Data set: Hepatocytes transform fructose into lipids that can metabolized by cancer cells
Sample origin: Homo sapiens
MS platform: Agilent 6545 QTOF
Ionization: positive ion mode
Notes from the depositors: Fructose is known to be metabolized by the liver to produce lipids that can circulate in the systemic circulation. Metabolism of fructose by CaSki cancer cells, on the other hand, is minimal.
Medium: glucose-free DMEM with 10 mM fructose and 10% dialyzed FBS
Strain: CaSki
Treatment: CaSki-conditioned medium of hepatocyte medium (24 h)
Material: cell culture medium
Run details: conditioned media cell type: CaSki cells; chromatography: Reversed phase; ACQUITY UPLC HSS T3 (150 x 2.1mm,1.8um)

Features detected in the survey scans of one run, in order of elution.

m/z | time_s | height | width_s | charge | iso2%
821.4 | 1130 | 2.7e2 | 3 | - | -
883.4 | 1130 | 2.2e2 | 3 | - | -
754.4 | 1130 | 4.4e2 | 8 | - | -
1325.9 | 1130 | 3.8e2 | 3 | 1 | -
743.4 | 1130 | 3.6e2 | 3 | - | -
770.4 | 1131 | 6.0e2 | 5 | 1 | -
607.4 | 1132 | 4.2e2 | 3 | - | -
794.6 | 1132 | 2.8e2 | 5 | - | -
532.5 | 1134 | 4.1e2 | 3 | - | -
704.5 | 1134 | 3.2e2 | 4 | - | -
283.3 | 1135 | 6.6e2 | 20 | - | -
936.6 | 1136 | 3.0e2 | 5 | - | -
484.4 | 1136 | 3.2e2 | 9 | - | -
610.2 | 1137 | 4.1e2 | 3 | - | -
559.5 | 1137 | 2.9e2 | 6 | - | -
159.0 | 1141 | 4.2e2 | 13 | - | -
864.5 | 1141 | 2.7e2 | 4 | - | -
744.5 | 1143 | 3.0e2 | 2 | - | -
537.5 | 1143 | 2.9e2 | 2 | - | -
714.6 | 1148 | 4.6e2 | 6 | - | -
716.4 | 1148 | 2.9e2 | 3 | - | -
892.5 | 1148 | 3.9e2 | 21 | - | -
936.6 | 1148 | 3.5e2 | 8 | - | -
766.6 | 1149 | 5.2e2 | 15 | 1 | -
283.3 | 1150 | 7.4e2 | 7 | - | -
792.6 | 1153 | 4.1e2 | 5 | - | -
559.5 | 1153 | 2.6e2 | 4 | - | -
908.6 | 1154 | 2.5e2 | 4 | - | -
722.5 | 1155 | 3.1e2 | 11 | - | -
674.6 | 1156 | 3.7e2 | 3 | - | -
714.6 | 1156 | 6.8e2 | 6 | - | -
779.8 | 1157 | 3.7e2 | 5 | - | -
216.9 | 1158 | 4.8e2 | 42 | - | -
564.4 | 1158 | 3.2e2 | 4 | - | -
936.6 | 1158 | 2.8e2 | 5 | - | -
304.3 | 1160 | 3.3e2 | 8 | - | -
741.6 | 1160 | 2.9e2 | 4 | - | -
164.9 | 1161 | 3.9e2 | 6 | - | -
701.4 | 1161 | 2.7e2 | 4 | - | -
388.4 | 1161 | 7.2e2 | 6 | - | -
864.5 | 1162 | 2.9e2 | 4 | - | -
243.9 | 1163 | 2.8e2 | 4 | - | -
722.5 | 1163 | 2.5e2 | 2 | - | -
936.6 | 1163 | 2.9e2 | 8 | - | -
748.5 | 1165 | 4.1e2 | 12 | - | -
284.3 | 1165 | 2.9e2 | 7 | - | -
402.4 | 1168 | 2.9e2 | 3 | - | -
603.5 | 1169 | 6.0e2 | 5 | 1 | -
569.4 | 1169 | 4.4e2 | 4 | - | -
548.5 | 1169 | 3.7e2 | 3 | - | -
159.0 | 1169 | 3.4e2 | 4 | - | -
792.6 | 1169 | 2.5e2 | 5 | - | -
722.5 | 1170 | 3.6e2 | 7 | - | -
788.5 | 1171 | 2.4e2 | 4 | - | -
766.6 | 1173 | 3.6e2 | 10 | - | -
164.9 | 1174 | 3.0e2 | 4 | - | -
288.9 | 1176 | 5.9e2 | 40 | - | -
936.6 | 1177 | 3.9e2 | 10 | - | -
716.4 | 1178 | 4.2e2 | 50 | - | -
284.3 | 1178 | 3.8e2 | 5 | - | -
766.6 | 1178 | 3.6e2 | 6 | - | -
744.5 | 1178 | 3.3e2 | 4 | - | -
565.6 | 1179 | 5.4e2 | 8 | - | -
304.3 | 1182 | 3.1e2 | 5 | - | -
686.4 | 1182 | 2.3e2 | 4 | - | -
722.5 | 1184 | 3.5e2 | 10 | - | -
284.3 | 1185 | 2.6e2 | 3 | - | -
283.3 | 1186 | 7.3e2 | 2 | - | -
159.0 | 1187 | 3.9e2 | 10 | - | -
980.6 | 1188 | 3.6e2 | 3 | - | -
617.5 | 1189 | 7.1e2 | 5 | - | -
596.5 | 1190 | 5.0e2 | 5 | - | -
820.5 | 1191 | 3.1e2 | 3 | - | -
529.5 | 1191 | 4.8e2 | 4 | - | -
440.4 | 1192 | 4.2e2 | 16 | - | -
686.2 | 1193 | 6.2e2 | 5 | 1 | -
533.5 | 1194 | 3.0e2 | 2 | - | -
620.6 | 1194 | 5.0e2 | 5 | - | -
643.5 | 1195 | 4.2e2 | 4 | - | -
864.5 | 1195 | 2.7e2 | 9 | - | -
766.6 | 1195 | 3.8e2 | 11 | - | -
243.9 | 1197 | 3.2e2 | 7 | - | -
264.9 | 1197 | 4.4e2 | 11 | - | -
664.5 | 1198 | 3.8e2 | 16 | - | -
766.6 | 1198 | 2.8e2 | 4 | - | -
533.5 | 1198 | 4.8e2 | 3 | - | -
652.7 | 1198 | 3.4e2 | 2 | - | -
604.6 | 1199 | 4.2e2 | 6 | - | -
177.0 | 1199 | 3.2e2 | 6 | - | -
618.6 | 1200 | 7.2e2 | 6 | 1 | -
590.5 | 1200 | 5.2e2 | 5 | - | -
849.5 | 1200 | 2.7e2 | 4 | - | -
150.1 | 1200 | 6.2e2 | 5 | - | -
220.2 | 1201 | 6.0e2 | 4 | - | -
632.6 | 1201 | 3.1e2 | 4 | - | -
736.6 | 1201 | 3.3e2 | 3 | - | -
748.5 | 1203 | 3.6e2 | 20 | - | -
159.0 | 1207 | 3.6e2 | 15 | - | -
766.5 | 1208 | 2.8e2 | 6 | - | -
685.4 | 1209 | 4.0e2 | 20 | - | -
748.5 | 1209 | 3.5e2 | 6 | - | -
700.4 | 1210 | 4.0e2 | 5 | - | -
304.3 | 1213 | 2.7e2 | 6 | - | -
243.9 | 1218 | 3.8e2 | 4 | - | -
284.3 | 1218 | 3.4e2 | 5 | - | -
864.5 | 1219 | 2.8e2 | 5 | - | -
936.6 | 1224 | 3.7e2 | 10 | - | -
908.6 | 1227 | 2.5e2 | 6 | - | -
694.7 | 1228 | 5.5e2 | 6 | 1 | -
616.6 | 1228 | 5.1e2 | 6 | - | -
304.3 | 1231 | 3.8e2 | 7 | - | -
529.5 | 1232 | 3.7e2 | 2 | - | -
672.4 | 1233 | 3.6e2 | 8 | - | -
416.4 | 1233 | 4.1e2 | 4 | - | -
529.5 | 1234 | 5.7e2 | 4 | - | -
687.5 | 1235 | 3.7e2 | 4 | - | -
666.6 | 1235 | 3.6e2 | 3 | - | -
159.0 | 1235 | 2.7e2 | 3 | - | -
685.4 | 1236 | 3.3e2 | 5 | - | -
530.5 | 1236 | 3.0e2 | 3 | - | -
620.5 | 1237 | 6.8e2 | 6 | - | -
614.6 | 1237 | 4.0e2 | 4 | - | -
284.3 | 1239 | 3.2e2 | 3 | - | -
722.5 | 1239 | 2.9e2 | 6 | - | -
635.5 | 1239 | 4.1e2 | 5 | - | -
440.4 | 1239 | 4.0e2 | 5 | - | -
936.6 | 1239 | 3.2e2 | 5 | - | -
752.6 | 1241 | 3.4e2 | 8 | - | -
242.9 | 1242 | 3.3e2 | 14 | - | -
216.9 | 1242 | 5.2e2 | 71 | - | -
220.9 | 1245 | 5.4e2 | 38 | - | -
440.4 | 1245 | 3.0e2 | 3 | - | -
304.3 | 1245 | 3.0e2 | 4 | - | -
785.2 | 1247 | 4.0e2 | 4 | - | -
786.2 | 1247 | 3.5e2 | 2 | - | -
284.3 | 1248 | 3.3e2 | 4 | - | -
644.6 | 1251 | 4.2e2 | 4 | - | -
159.0 | 1251 | 2.7e2 | 3 | - | -
727.6 | 1253 | 2.4e2 | 3 | - | -
752.6 | 1254 | 3.1e2 | 5 | - | -
703.6 | 1256 | 5.2e2 | 15 | - | -
893.5 | 1256 | 2.2e2 | 3 | - | -
748.5 | 1257 | 3.4e2 | 6 | - | -
624.6 | 1258 | 6.3e2 | 7 | - | -
216.9 | 1258 | 4.4e2 | 21 | - | -
597.5 | 1259 | 5.4e2 | 5 | - | -
440.4 | 1260 | 3.6e2 | 14 | - | -
936.6 | 1262 | 3.3e2 | 21 | - | -
284.3 | 1262 | 3.6e2 | 11 | - | -
748.5 | 1264 | 3.6e2 | 8 | - | -
752.6 | 1264 | 3.2e2 | 8 | - | -
820.6 | 1265 | 3.7e2 | 6 | - | -
795.6 | 1266 | 3.9e2 | 11 | - | -
743.5 | 1266 | 3.8e2 | 11 | - | -
672.4 | 1268 | 2.9e2 | 11 | - | -
284.3 | 1271 | 3.3e2 | 21 | - | -
820.6 | 1272 | 6.8e2 | 9 | - | -
744.5 | 1272 | 4.5e2 | 25 | - | -
766.5 | 1273 | 5.0e2 | 9 | - | -
744.6 | 1274 | 6.8e2 | 4 | 1 | -
728.6 | 1274 | 5.0e2 | 8 | - | -
788.5 | 1274 | 3.8e2 | 12 | - | -
752.6 | 1275 | 2.8e2 | 5 | - | -
908.6 | 1276 | 2.5e2 | 4 | - | -
164.9 | 1278 | 2.6e2 | 5 | - | -
701.5 | 1279 | 3.7e2 | 3 | - | -
768.7 | 1279 | 5.3e2 | 5 | - | -
766.6 | 1279 | 4.6e2 | 5 | - | -
719.5 | 1279 | 3.6e2 | 10 | - | -
698.6 | 1279 | 3.5e2 | 6 | - | -
980.6 | 1279 | 3.5e2 | 2 | - | -
808.6 | 1279 | 3.4e2 | 6 | - | -
369.3 | 1280 | 5.1e2 | 6 | - | -
748.5 | 1281 | 3.6e2 | 15 | - | -
440.4 | 1281 | 3.4e2 | 19 | - | -
936.6 | 1281 | 3.2e2 | 6 | - | -
663.5 | 1282 | 4.1e2 | 13 | - | -
741.5 | 1283 | 2.6e2 | 2 | - | -
642.6 | 1284 | 3.7e2 | 3 | - | -
820.6 | 1284 | 7.1e2 | 2 | - | -
820.6 | 1286 | 5.2e2 | 4 | - | -
788.5 | 1286 | 2.9e2 | 4 | - | -
220.9 | 1287 | 4.1e2 | 6 | - | -
748.5 | 1293 | 3.6e2 | 7 | - | -
220.9 | 1293 | 3.4e2 | 7 | - | -
744.5 | 1296 | 2.8e2 | 14 | - | -
672.6 | 1297 | 4.7e2 | 2 | - | -
722.5 | 1298 | 3.1e2 | 5 | - | -
936.6 | 1300 | 3.7e2 | 15 | - | -
304.3 | 1302 | 3.7e2 | 20 | - | -
440.4 | 1306 | 3.4e2 | 6 | - | -
766.6 | 1307 | 2.7e2 | 4 | - | -
220.9 | 1307 | 4.3e2 | 10 | - | -
288.9 | 1308 | 4.8e2 | 31 | - | -
952.6 | 1308 | 3.0e2 | 4 | - | -
716.4 | 1314 | 4.3e2 | 42 | - | -
284.3 | 1317 | 3.7e2 | 8 | - | -
383.3 | 1318 | 5.7e2 | 6 | - | -
220.9 | 1320 | 3.0e2 | 7 | - | -
661.5 | 1321 | 2.8e2 | 3 | - | -
